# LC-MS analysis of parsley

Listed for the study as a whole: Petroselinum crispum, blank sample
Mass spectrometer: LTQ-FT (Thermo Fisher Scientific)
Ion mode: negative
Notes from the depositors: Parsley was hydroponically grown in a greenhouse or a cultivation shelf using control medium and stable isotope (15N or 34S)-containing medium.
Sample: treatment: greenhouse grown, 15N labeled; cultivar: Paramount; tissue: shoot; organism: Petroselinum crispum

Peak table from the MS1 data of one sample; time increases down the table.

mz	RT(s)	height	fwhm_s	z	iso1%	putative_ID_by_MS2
427.1400	3395	7.1e4	89	1	25
1173.3074	3410	6.2e6	56	1	63
1029.2671	3410	1.7e6	74	1	56
471.1300	3410	1.4e6	72	1	29	C24H23O10-
469.1515	3410	3.1e5	72	1	24
307.0822	3410	5.5e4	104	-	-
516.1524	3410	4.1e4	123	-	-
1115.2648	3423	3.0e7	89	1	59
557.1299	3423	2.4e7	59	1	30
513.1403	3423	6.3e6	59	1	29	C26H25O11-
1115.7648	3423	4.7e5	107	-	-
349.0931	3423	2.5e5	59	1	21
163.0402	3423	2.4e5	59	-	-
836.6970	3423	1.5e5	74	-	-
111.4282	3423	6.3e4	89	-	-
1104.9837	3423	4.7e4	156	-	-
556.9238	3423	1.8e4	89	-	-
831.2341	3453	3.1e5	52	-	-
605.1509	3472	5.2e4	765	-	-	C28H29O15-
833.2458	3490	8.3e4	72	1	43
855.2346	3490	6.4e4	109	-	-
471.1296	3508	1.0e6	55	1	27	C24H23O10-
943.2658	3508	1.3e5	73	1	52
307.0821	3508	3.4e4	73	-	-
577.2862	3508	1.0e4	128	-	-
733.1979	3526	8.5e5	91	-	-
689.2081	3526	3.8e5	55	1	38
735.2055	3526	1.0e5	55	1	24
857.2505	3526	6.8e4	91	-	-
903.3082	3526	4.3e4	91	-	-
357.1920	3526	3.6e4	73	-	-
679.1517	3545	9.1e3	430	-	-
933.3182	3563	9.7e4	185	1	49
979.3217	3563	8.0e4	74	1	53
1232.3508	3563	2.6e4	113	1	40
650.1447	3563	2.3e4	596	-	-
615.6721	3581	2.0e4	169	-	-
599.2724	3581	1.3e4	110	-	-
1176.3195	3581	1.2e4	96	-	-
800.2489	3581	1.1e4	205	-	-
